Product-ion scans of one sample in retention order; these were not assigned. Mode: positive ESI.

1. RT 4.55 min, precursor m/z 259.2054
  57.0705(770)
  81.0704(252)
  85.0651(561)
  91.0545(204)
  95.0858(204)
  105.0701(314)
  117.0699(275)
  119.0855(292)
  131.0854(324)
  133.1010(308)
  143.0854(217)
  145.1012(211)
  147.1166(361)
  157.1007(190)
  159.1165(999)
  171.1166(246)
  173.1324(366)
  175.1478(234)
  185.1322(272)
  199.1476(155)
  241.1949(291)
  259.2052(636)

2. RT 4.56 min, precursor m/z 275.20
  55.0548(226)
  67.0547(241)
  69.0703(270)
  79.0546(228)
  81.0702(387)
  91.0545(437)
  93.0701(350)
  95.0857(314)
  105.0700(878)
  107.0856(299)
  109.1012(185)
  119.0855(725)
  121.1011(197)
  131.0854(284)
  133.1010(999)
  145.1009(313)
  147.1165(746)
  159.1164(246)
  161.1321(232)
  163.1112(147)
  173.1318(171)
  275.2000(830)

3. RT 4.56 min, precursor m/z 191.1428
  67.0547(173)
  71.0496(446)
  81.0703(163)
  85.0651(190)
  93.0701(230)
  97.0650(132)
  105.0701(293)
  107.0856(832)
  109.0649(131)
  109.1013(727)
  119.0855(143)
  121.1012(736)
  123.0805(233)
  131.0854(554)
  133.1010(727)
  135.0802(325)
  145.1010(192)
  147.1165(330)
  149.0961(158)
  149.1321(284)
  173.1322(669)
  191.1427(999)

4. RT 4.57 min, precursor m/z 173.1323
  67.0548(39)
  72.9373(20)
  81.0704(31)
  90.9479(19)
  91.0543(23)
  105.0701(39)
  109.1012(39)
  117.0697(36)
  119.0855(48)
  128.9506(27)
  131.0854(615)
  131.9299(36)
  132.0890(32)
  143.0852(17)
  144.0927(20)
  145.1009(173)
  148.9764(17)
  149.9402(41)
  150.9653(19)
  158.1086(136)
  171.1167(23)
  173.1322(999)

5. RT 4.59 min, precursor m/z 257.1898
  67.0548(233)
  81.0703(181)
  93.0700(180)
  95.0859(203)
  109.1015(182)
  119.0856(202)
  121.1012(999)
  131.0854(520)
  135.0806(197)
  143.0852(345)
  145.1011(868)
  157.1011(376)
  159.1166(494)
  169.1008(221)
  171.1167(369)
  173.1322(281)
  183.1167(362)
  197.1322(221)
  199.1476(389)
  213.1633(188)
  239.1790(255)
  257.1895(694)

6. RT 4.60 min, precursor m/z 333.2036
  109.1004(70)
  286.8504(66)
  333.2040(999)

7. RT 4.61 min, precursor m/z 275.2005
  55.0549(270)
  67.0548(286)
  69.0704(239)
  79.0546(273)
  81.0703(424)
  83.0858(197)
  91.0545(525)
  93.0701(414)
  95.0858(340)
  105.0700(999)
  107.0857(326)
  119.0855(864)
  121.1010(235)
  131.0854(371)
  133.1010(980)
  145.1009(410)
  147.1166(888)
  149.0962(195)
  159.1166(320)
  161.1324(275)
  173.1323(222)
  275.2000(999)

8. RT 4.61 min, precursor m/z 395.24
  57.0705(31)
  98.0966(999)
  99.0996(34)
  182.1537(151)
  195.0986(86)
  311.1166(525)
  312.1182(43)
  335.2187(70)
  395.2368(48)

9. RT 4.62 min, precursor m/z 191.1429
  71.0496(77)
  81.0702(66)
  85.0651(63)
  91.0546(70)
  93.0700(100)
  95.0495(79)
  95.0859(94)
  105.0697(98)
  105.9632(78)
  107.0856(222)
  109.0649(73)
  109.1012(115)
  121.1010(211)
  123.0802(104)
  131.0856(175)
  133.1012(218)
  135.0803(999)
  147.1166(79)
  149.0958(75)
  149.1323(90)
  173.1323(240)
  191.1427(388)

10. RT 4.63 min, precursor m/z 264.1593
  57.0706(144)
  67.0548(24)
  81.0704(37)
  93.0338(46)
  93.0702(31)
  95.0494(205)
  95.0858(31)
  109.1013(33)
  111.0442(101)
  123.0441(987)
  124.0475(42)
  149.0232(237)
  166.0497(999)
  167.0533(36)
  264.1591(132)

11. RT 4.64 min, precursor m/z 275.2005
  55.0549(271)
  67.0548(369)
  69.0705(298)
  79.0547(337)
  81.0703(580)
  83.0860(204)
  91.0546(565)
  93.0702(487)
  95.0859(418)
  105.0701(950)
  107.0857(407)
  109.1014(223)
  119.0856(916)
  121.1012(281)
  131.0856(297)
  133.1011(999)
  145.1011(363)
  147.1167(816)
  149.0959(201)
  159.1168(284)
  161.1324(260)
  275.2003(784)

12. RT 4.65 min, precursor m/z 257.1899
  67.0548(228)
  81.0703(259)
  95.0858(259)
  117.0701(303)
  129.0697(298)
  131.0854(694)
  133.1011(226)
  143.0855(315)
  145.1011(999)
  157.1010(456)
  159.1166(879)
  169.1011(296)
  171.1167(574)
  173.0963(249)
  173.1322(347)
  183.1166(437)
  185.1324(362)
  197.1322(336)
  199.1476(217)
  239.1792(468)
  240.0967(256)
  257.1898(951)

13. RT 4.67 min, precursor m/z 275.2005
  55.0549(250)
  67.0548(289)
  69.0704(281)
  79.0546(280)
  81.0703(495)
  91.0546(460)
  93.0702(367)
  95.0858(314)
  105.0701(900)
  107.0858(335)
  109.1016(189)
  119.0857(809)
  121.1011(189)
  131.0856(302)
  133.1012(999)
  145.1011(305)
  147.1167(746)
  149.0958(200)
  159.1166(263)
  161.1325(218)
  173.1323(213)
  275.2003(991)

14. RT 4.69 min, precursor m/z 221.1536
  63.9817(77)
  67.0548(195)
  69.0704(63)
  79.0547(346)
  81.0704(177)
  91.0546(206)
  93.0702(999)
  95.0495(60)
  95.0859(125)
  105.0702(109)
  107.0857(303)
  117.0697(53)
  119.0857(318)
  121.1013(320)
  123.0804(55)
  133.1010(98)
  159.1170(54)
  161.1324(344)
  175.1480(104)
  185.1323(180)
  203.1430(131)
  221.1534(329)

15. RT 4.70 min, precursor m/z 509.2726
  60.0566(41)
  67.0546(42)
  69.0705(48)
  88.8924(32)
  95.0860(52)
  117.0550(43)
  147.1176(41)
  247.1297(42)
  254.8379(34)
  281.9822(36)
  311.1445(60)
  315.1929(47)
  333.2031(167)
  363.1772(353)
  389.2298(185)
  393.2257(295)
  431.2402(137)
  449.1920(53)
  449.2506(999)
  450.2556(152)
  462.0910(35)
  509.2708(769)

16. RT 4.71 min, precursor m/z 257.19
  67.0548(268)
  81.0705(210)
  95.0858(246)
  117.0700(213)
  121.1010(238)
  129.0700(223)
  131.0855(570)
  133.1009(199)
  143.0854(266)
  145.1011(999)
  157.1011(485)
  159.1168(619)
  169.1010(220)
  171.1167(516)
  173.1325(337)
  183.1166(381)
  185.1328(273)
  197.1324(236)
  199.1479(279)
  239.1788(407)
  240.0965(537)
  257.1899(850)

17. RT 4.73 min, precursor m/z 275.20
  55.0548(197)
  67.0547(286)
  69.0705(214)
  79.0546(252)
  81.0703(406)
  83.0859(169)
  91.0546(489)
  93.0702(330)
  95.0858(267)
  105.0701(815)
  107.0857(286)
  109.1012(185)
  119.0855(755)
  121.1012(210)
  131.0856(284)
  133.1011(999)
  145.1011(309)
  147.1166(715)
  149.0957(169)
  159.1168(230)
  161.1326(227)
  275.2003(816)

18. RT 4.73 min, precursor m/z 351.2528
  57.0705(820)
  67.0548(999)
  69.0704(254)
  79.0547(394)
  81.0703(753)
  85.0652(743)
  91.0546(295)
  93.0702(682)
  95.0858(522)
  97.1014(282)
  105.0701(344)
  107.0857(498)
  109.1013(457)
  119.0855(446)
  121.1012(357)
  133.1011(489)
  135.1168(329)
  147.1165(445)
  149.1322(259)
  159.1166(260)
  161.1322(321)
  259.2057(373)

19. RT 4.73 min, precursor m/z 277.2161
  55.0549(186)
  57.0706(245)
  67.0548(599)
  69.0704(233)
  79.0547(360)
  81.0704(531)
  83.0858(148)
  85.0651(193)
  93.0702(644)
  95.0859(459)
  105.0701(203)
  107.0857(567)
  109.1014(440)
  119.0856(209)
  121.1011(379)
  133.1012(191)
  135.1168(479)
  147.1168(191)
  149.1324(302)
  177.1281(166)
  259.2060(182)
  277.2162(999)

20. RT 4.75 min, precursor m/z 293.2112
  55.0549(309)
  67.0548(560)
  69.0704(316)
  71.0497(275)
  79.0547(319)
  81.0703(999)
  83.0860(329)
  91.0546(357)
  93.0702(471)
  95.0858(510)
  105.0700(512)
  107.0858(397)
  109.1013(379)
  119.0855(493)
  121.1012(382)
  123.0805(321)
  131.0853(242)
  133.1012(375)
  137.0959(346)
  147.1166(376)
  205.1586(299)
  275.2007(249)

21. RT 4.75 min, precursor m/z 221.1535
  64.0898(60)
  64.0936(91)
  67.0548(191)
  69.0704(89)
  79.0547(365)
  81.0704(197)
  91.0546(212)
  93.0702(999)
  95.0857(171)
  105.0701(144)
  107.0857(295)
  109.1012(58)
  119.0857(289)
  121.1012(311)
  133.1010(102)
  137.0960(62)
  143.0853(66)
  161.1324(348)
  175.1480(116)
  185.1325(156)
  203.1426(126)
  221.1533(331)

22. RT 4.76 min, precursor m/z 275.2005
  55.0549(281)
  67.0548(435)
  69.0704(298)
  79.0547(345)
  81.0703(571)
  91.0546(616)
  93.0702(519)
  95.0858(409)
  105.0701(999)
  107.0857(401)
  109.1013(242)
  119.0856(959)
  121.1012(284)
  131.0855(338)
  133.1011(997)
  135.1167(208)
  145.1010(330)
  147.1167(715)
  159.1167(269)
  161.1323(321)
  173.1322(236)
  275.2002(790)

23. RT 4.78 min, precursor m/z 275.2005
  55.0549(210)
  67.0548(313)
  69.0704(240)
  79.0547(297)
  81.0704(372)
  83.0859(174)
  91.0546(518)
  93.0702(342)
  95.0859(308)
  105.0701(898)
  107.0858(296)
  117.0701(152)
  119.0856(864)
  121.1012(256)
  131.0856(271)
  133.1011(999)
  145.1012(350)
  147.1167(761)
  159.1167(259)
  161.1323(250)
  173.1324(205)
  275.2003(989)

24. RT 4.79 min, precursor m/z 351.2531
  55.0548(182)
  57.0341(163)
  57.0705(221)
  67.0548(999)
  69.0704(211)
  79.0547(341)
  81.0703(573)
  83.0858(165)
  91.0545(183)
  93.0702(497)
  95.0858(320)
  97.1015(224)
  105.0701(218)
  107.0857(525)
  109.1013(520)
  119.0856(269)
  121.1012(238)
  133.1011(281)
  135.1168(227)
  147.1166(305)
  161.1322(195)
  259.2055(211)

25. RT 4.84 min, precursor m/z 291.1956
  55.0549(95)
  57.0705(999)
  67.0548(205)
  79.0547(112)
  81.0339(75)
  81.0703(138)
  85.0652(873)
  93.0703(93)
  95.0495(189)
  95.0859(72)
  97.1014(84)
  107.0494(87)
  109.1014(229)
  119.0855(116)
  121.1012(83)
  137.0960(233)
  145.1010(104)
  163.1113(127)
  179.1065(112)
  189.1273(81)
  207.1378(175)
  245.1899(144)

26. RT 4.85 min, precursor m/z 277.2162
  55.0550(220)
  57.0706(166)
  67.0548(744)
  69.0704(286)
  79.0547(609)
  81.0703(672)
  83.0859(237)
  85.0651(189)
  91.0545(211)
  93.0702(999)
  95.0859(515)
  105.0701(290)
  107.0858(788)
  109.1014(446)
  119.0855(312)
  121.1013(565)
  133.1011(373)
  135.1167(573)
  147.1167(275)
  149.1324(414)
  151.1119(160)
  277.2161(981)

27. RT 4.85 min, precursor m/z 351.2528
  55.0549(240)
  57.0706(886)
  67.0549(916)
  79.0547(518)
  81.0704(714)
  85.0653(739)
  91.0546(333)
  93.0703(999)
  95.0859(625)
  105.0702(449)
  107.0857(747)
  109.1015(473)
  119.0856(482)
  121.1014(490)
  133.1011(539)
  135.1168(575)
  147.1167(563)
  149.1325(356)
  159.1169(266)
  161.1324(356)
  175.1479(247)
  259.2058(571)

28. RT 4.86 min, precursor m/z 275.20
  55.0550(200)
  67.0549(215)
  69.0705(198)
  79.0548(177)
  81.0704(346)
  83.0860(124)
  91.0547(500)
  93.0703(271)
  95.0859(265)
  105.0702(805)
  107.0858(260)
  109.1016(135)
  117.0703(120)
  119.0857(830)
  121.1014(130)
  131.0856(251)
  133.1012(999)
  145.1011(282)
  147.1168(644)
  159.1166(206)
  161.1324(230)
  275.2004(825)

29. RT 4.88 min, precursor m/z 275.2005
  55.0549(292)
  67.0548(412)
  69.0704(273)
  79.0547(406)
  81.0703(574)
  83.0860(199)
  91.0546(518)
  93.0702(642)
  95.0858(430)
  105.0701(999)
  107.0858(429)
  109.1014(240)
  119.0856(864)
  121.1013(333)
  131.0854(327)
  133.1011(983)
  135.1168(283)
  145.1010(271)
  147.1167(793)
  159.1167(266)
  161.1322(234)
  275.2003(772)

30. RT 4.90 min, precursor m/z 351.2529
  57.0707(847)
  67.0549(654)
  79.0548(560)
  81.0704(699)
  85.0654(720)
  91.0548(378)
  93.0704(960)
  95.0860(695)
  105.0703(549)
  107.0859(696)
  109.1015(318)
  119.0859(715)
  121.1014(595)
  131.0857(314)
  133.1013(768)
  135.1171(717)
  145.1012(350)
  147.1169(782)
  149.1326(473)
  159.1168(427)
  161.1326(577)
  259.2059(999)

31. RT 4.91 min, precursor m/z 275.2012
  55.0551(220)
  67.0549(248)
  69.0706(241)
  79.0549(247)
  81.0705(363)
  83.0861(163)
  91.0548(475)
  93.0704(335)
  95.0860(315)
  105.0704(941)
  107.0859(309)
  109.1016(160)
  119.0859(796)
  121.1015(185)
  131.0857(281)
  133.1015(947)
  145.1013(261)
  147.1169(653)
  159.1173(260)
  161.1328(205)
  173.1328(188)
  275.2010(999)

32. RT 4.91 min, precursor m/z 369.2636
  57.0707(950)
  67.0549(341)
  69.0706(199)
  79.0548(266)
  81.0706(465)
  85.0654(999)
  93.0704(577)
  95.0860(362)
  107.0860(279)
  109.1015(211)
  119.0856(202)
  121.1014(230)
  131.0002(195)
  133.1013(181)
  137.0962(484)
  147.1169(187)
  158.9951(229)
  159.1163(313)
  175.1488(189)
  177.1279(275)
  189.0058(247)
  193.1586(214)

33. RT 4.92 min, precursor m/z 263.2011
  55.0551(155)
  57.0706(69)
  67.0550(212)
  69.0707(195)
  79.0550(648)
  81.0706(331)
  83.0862(121)
  91.0549(138)
  93.0705(999)
  95.0861(293)
  97.1018(67)
  105.0705(156)
  107.0861(912)
  109.1018(146)
  119.0860(178)
  121.1017(805)
  133.1014(169)
  135.1172(540)
  147.1172(132)
  149.1327(150)
  161.1329(83)
  263.2016(164)

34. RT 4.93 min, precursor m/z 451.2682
  391.2466(999)
  392.2516(119)
  451.2672(194)

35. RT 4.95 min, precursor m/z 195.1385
  55.0550(143)
  67.0550(633)
  69.0707(181)
  79.0549(420)
  81.0342(381)
  81.0705(999)
  83.0498(306)
  83.0861(153)
  91.0548(243)
  93.0705(759)
  95.0861(540)
  97.0653(166)
  107.0861(329)
  117.0704(185)
  121.0653(161)
  131.0860(211)
  133.1014(280)
  135.1171(581)
  149.1326(319)
  159.1170(258)
  177.1277(194)
  195.1384(229)

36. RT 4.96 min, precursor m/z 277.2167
  55.0550(276)
  57.0707(333)
  67.0550(463)
  69.0706(307)
  79.0549(523)
  81.0705(646)
  83.0861(217)
  85.0655(270)
  91.0547(232)
  93.0704(999)
  95.0860(485)
  105.0703(250)
  107.0860(703)
  109.1015(264)
  119.0860(204)
  121.1015(586)
  133.1015(351)
  135.1170(503)
  147.1170(225)
  149.1329(308)
  177.1275(210)
  277.2166(537)

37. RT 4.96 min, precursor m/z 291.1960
  55.0551(300)
  57.0343(693)
  57.0706(446)
  67.0550(566)
  79.0549(453)
  81.0705(647)
  85.0654(632)
  91.0548(393)
  93.0704(514)
  95.0860(415)
  105.0703(406)
  107.0860(553)
  109.0652(751)
  117.0705(317)
  119.0859(425)
  131.0858(459)
  135.0807(999)
  145.1014(417)
  147.0806(308)
  149.0964(305)
  161.0961(311)
  291.1956(564)

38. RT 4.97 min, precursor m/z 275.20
  55.0551(216)
  67.0550(281)
  69.0707(232)
  79.0550(256)
  81.0706(459)
  83.0864(181)
  91.0549(583)
  93.0705(382)
  95.0862(322)
  105.0704(995)
  107.0861(288)
  109.1017(175)
  119.0860(961)
  121.1016(228)
  131.0860(288)
  133.1016(927)
  145.1014(335)
  147.1172(807)
  159.1175(266)
  161.1329(256)
  173.1330(220)
  275.2012(999)

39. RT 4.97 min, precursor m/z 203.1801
  55.0550(31)
  67.0550(71)
  69.0707(109)
  79.0548(47)
  81.0706(405)
  83.0863(30)
  91.0548(85)
  93.0705(155)
  95.0862(731)
  105.0705(262)
  107.0861(465)
  109.1017(527)
  119.0860(192)
  121.1017(271)
  123.1173(130)
  133.1016(337)
  135.1172(52)
  147.1172(588)
  148.1203(40)
  161.1329(173)
  175.1486(107)
  203.1800(999)

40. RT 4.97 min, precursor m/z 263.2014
  55.0551(149)
  63.9430(106)
  63.9468(58)
  67.0551(239)
  69.0707(204)
  79.0550(562)
  81.0707(344)
  83.0863(122)
  91.0549(115)
  93.0706(999)
  95.0862(315)
  105.0706(166)
  107.0862(736)
  109.1019(149)
  119.0862(180)
  121.1017(766)
  133.1017(188)
  135.1173(604)
  147.1171(139)
  149.1328(190)
  161.1332(92)
  263.2011(127)

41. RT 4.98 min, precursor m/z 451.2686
  67.0552(60)
  109.1023(59)
  203.9628(37)
  335.2208(304)
  391.2466(815)
  392.2517(161)
  433.2566(41)
  434.2664(36)
  436.0925(37)
  451.2696(999)

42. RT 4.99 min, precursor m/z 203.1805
  67.0551(120)
  69.0708(128)
  79.0551(66)
  81.0707(496)
  91.0550(121)
  93.0707(220)
  95.0863(849)
  96.0897(97)
  105.0706(345)
  107.0863(553)
  108.0896(66)
  109.1019(583)
  110.1052(82)
  119.0862(250)
  121.1018(343)
  123.1175(163)
  133.1017(400)
  147.1174(673)
  148.1207(123)
  161.1331(194)
  175.1488(101)
  203.1803(999)

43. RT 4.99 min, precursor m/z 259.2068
  67.0551(294)
  81.0707(320)
  91.0550(343)
  93.0707(272)
  95.0864(320)
  105.0707(686)
  107.0862(232)
  119.0862(765)
  121.1019(219)
  131.0861(333)
  133.1017(756)
  145.1019(380)
  147.1174(740)
  157.1018(219)
  159.1175(510)
  161.1331(395)
  171.1176(238)
  173.1330(280)
  185.1331(276)
  201.1642(227)
  241.1960(383)
  259.2065(999)

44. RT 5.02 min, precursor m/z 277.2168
  55.0549(150)
  57.0705(277)
  67.0548(281)
  69.0705(171)
  79.0547(489)
  81.0703(383)
  83.0859(143)
  85.0651(226)
  91.0546(137)
  93.0702(999)
  95.0858(286)
  107.0857(523)
  109.1014(139)
  119.0856(149)
  121.1012(346)
  133.1010(142)
  135.1167(313)
  137.0961(131)
  147.1167(156)
  149.1323(346)
  177.1271(169)
  277.2164(224)

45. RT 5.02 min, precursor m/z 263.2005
  55.0549(152)
  67.0548(269)
  69.0704(194)
  79.0547(599)
  81.0703(372)
  83.0860(130)
  91.0545(148)
  93.0702(999)
  94.0735(104)
  95.0859(327)
  105.0701(126)
  107.0857(622)
  108.0891(98)
  109.1013(163)
  119.0856(186)
  121.1012(614)
  133.1012(163)
  135.1167(577)
  136.1200(110)
  147.1167(121)
  149.1323(186)
  263.2007(115)

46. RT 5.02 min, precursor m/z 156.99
  72.9376(26)
  74.9380(315)
  78.9975(36)
  92.9484(104)
  97.0079(74)
  106.9922(179)
  110.0714(29)
  113.9638(22)
  115.9642(999)
  116.9727(28)
  125.0025(238)
  126.9554(23)
  133.9745(210)
  142.0776(23)

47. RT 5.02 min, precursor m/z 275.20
  55.0549(228)
  67.0548(309)
  69.0704(272)
  79.0547(229)
  81.0703(440)
  83.0860(132)
  91.0546(579)
  93.0701(322)
  95.0859(303)
  105.0701(920)
  107.0858(308)
  117.0700(172)
  119.0856(923)
  121.1014(194)
  131.0854(279)
  133.1012(999)
  145.1010(310)
  147.1167(786)
  159.1167(261)
  161.1324(275)
  173.1323(226)
  275.2003(866)

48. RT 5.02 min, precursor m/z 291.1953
  55.0549(489)
  67.0548(561)
  79.0547(718)
  81.0703(944)
  91.0546(438)
  93.0701(678)
  95.0859(485)
  97.1014(470)
  105.0699(360)
  107.0493(507)
  107.0856(594)
  109.1014(384)
  119.0857(999)
  121.0647(399)
  121.1013(365)
  131.0856(512)
  135.0804(720)
  145.1010(628)
  147.0803(908)
  149.0959(482)
  273.1839(449)
  291.1949(638)

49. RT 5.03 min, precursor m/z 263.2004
  55.0549(196)
  63.9484(165)
  67.0549(260)
  69.0706(177)
  79.0547(642)
  81.0704(359)
  83.0860(143)
  91.0545(107)
  93.0703(999)
  95.0859(322)
  105.0703(154)
  107.0858(694)
  109.1014(190)
  119.0857(199)
  121.1013(760)
  131.0855(68)
  133.1012(196)
  135.1168(744)
  147.1167(182)
  149.1325(238)
  161.1324(108)
  263.2003(147)

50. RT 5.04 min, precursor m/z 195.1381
  55.0550(159)
  67.0549(530)
  69.0704(204)
  79.0547(372)
  81.0339(383)
  81.0704(999)
  83.0497(245)
  83.0859(139)
  91.0546(270)
  93.0703(700)
  95.0859(564)
  97.0653(207)
  107.0858(292)
  121.0650(180)
  121.1013(212)
  131.0856(156)
  133.1013(292)
  135.1168(579)
  149.1326(224)
  159.1165(247)
  177.1270(164)
  195.1381(259)

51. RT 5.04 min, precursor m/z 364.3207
  57.0703(30)
  70.0657(21)
  86.0604(26)
  88.0760(78)
  91.0545(999)
  92.0577(28)
  102.0917(49)
  118.0862(55)
  212.2372(25)
  242.2475(121)
  254.2466(37)
  256.2630(548)
  257.2663(42)
  272.2579(351)
  364.3208(275)

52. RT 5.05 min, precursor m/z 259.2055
  57.0706(510)
  67.0549(293)
  85.0653(425)
  91.0547(257)
  95.0858(294)
  105.0701(686)
  117.0701(342)
  119.0856(424)
  131.0855(408)
  133.1012(517)
  143.0855(492)
  145.1010(288)
  147.1167(766)
  157.1009(250)
  159.1168(795)
  161.1323(354)
  173.1324(479)
  175.1478(256)
  185.1325(487)
  199.1477(283)
  241.1948(423)
  259.2054(999)

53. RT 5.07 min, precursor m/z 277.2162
  55.0550(201)
  57.0706(178)
  67.0548(430)
  69.0704(197)
  79.0547(533)
  81.0703(418)
  83.0860(139)
  85.0653(150)
  91.0545(160)
  93.0702(999)
  95.0858(358)
  105.0701(194)
  107.0857(660)
  109.1014(194)
  119.0856(211)
  121.1013(503)
  133.1010(200)
  135.1168(506)
  147.1168(168)
  149.1323(365)
  161.1324(120)
  277.2162(392)

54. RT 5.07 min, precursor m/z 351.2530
  57.0705(690)
  67.0548(999)
  69.0704(204)
  79.0547(451)
  81.0703(711)
  85.0652(558)
  91.0546(310)
  93.0702(691)
  95.0858(491)
  97.1014(212)
  105.0700(298)
  107.0857(586)
  109.1013(474)
  119.0856(416)
  121.1012(340)
  133.1011(448)
  135.1167(362)
  147.1167(538)
  149.1324(275)
  159.1167(230)
  161.1321(334)
  259.2054(409)

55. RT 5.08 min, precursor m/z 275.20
  55.0549(225)
  67.0548(206)
  69.0704(228)
  79.0547(188)
  81.0703(348)
  83.0860(136)
  91.0545(538)
  93.0703(242)
  95.0858(240)
  105.0700(912)
  107.0856(253)
  109.1015(119)
  119.0856(846)
  121.1012(148)
  131.0853(256)
  133.1011(999)
  145.1010(260)
  147.1167(672)
  159.1165(217)
  161.1324(209)
  173.1321(150)
  275.2001(840)

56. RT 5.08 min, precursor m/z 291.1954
  55.0548(419)
  57.0705(844)
  67.0547(613)
  79.0547(504)
  81.0703(999)
  85.0652(725)
  91.0545(516)
  93.0702(482)
  95.0858(463)
  105.0703(331)
  107.0491(418)
  107.0855(478)
  109.1012(490)
  119.0855(538)
  121.1011(305)
  135.0804(546)
  137.0959(425)
  145.1012(359)
  147.0799(451)
  163.1118(324)
  273.1847(351)
  291.1949(904)

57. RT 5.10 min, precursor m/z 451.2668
  65.0213(22)
  391.2453(999)
  392.2494(140)
  451.2677(196)

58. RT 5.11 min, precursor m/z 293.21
  55.0550(211)
  67.0549(407)
  69.0705(470)
  81.0705(573)
  91.0547(288)
  93.0703(443)
  95.0860(468)
  105.0703(529)
  107.0860(456)
  109.1015(295)
  119.0857(367)
  121.0649(205)
  121.1014(271)
  131.0856(285)
  133.1013(617)
  145.1012(382)
  147.1169(542)
  149.0963(204)
  151.1117(257)
  159.1169(253)
  257.1898(222)
  275.2006(999)

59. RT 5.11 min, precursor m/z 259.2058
  81.0704(358)
  91.0547(244)
  93.0703(290)
  95.0860(352)
  105.0703(718)
  107.0859(208)
  117.0701(294)
  119.0858(484)
  131.0856(404)
  133.1013(550)
  143.0855(396)
  145.1011(345)
  147.1169(722)
  157.1009(218)
  159.1169(517)
  161.1327(381)
  171.1170(260)
  173.1326(473)
  185.1328(293)
  199.1483(312)
  241.1953(328)
  259.2056(999)

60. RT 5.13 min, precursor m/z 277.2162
  55.0549(208)
  67.0548(697)
  69.0705(227)
  79.0547(476)
  81.0704(614)
  83.0860(170)
  91.0546(170)
  93.0702(999)
  95.0859(497)
  105.0702(188)
  107.0857(757)
  109.1014(388)
  119.0856(253)
  121.1013(589)
  133.1012(216)
  135.1168(580)
  145.1011(119)
  147.1169(211)
  149.1323(399)
  151.1114(129)
  259.2046(120)
  277.2160(879)

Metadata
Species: Euphorbiaceae
MS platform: Q-Exactive Plus
Preparation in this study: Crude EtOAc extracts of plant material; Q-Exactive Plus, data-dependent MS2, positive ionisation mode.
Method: Q-Exactive Plus, ddMS2, positive mode
Extract: ethyl acetate
Material: plant crude extract
Setting: New Caledonia
Study: New Caledonian Euphorbiaceae part1
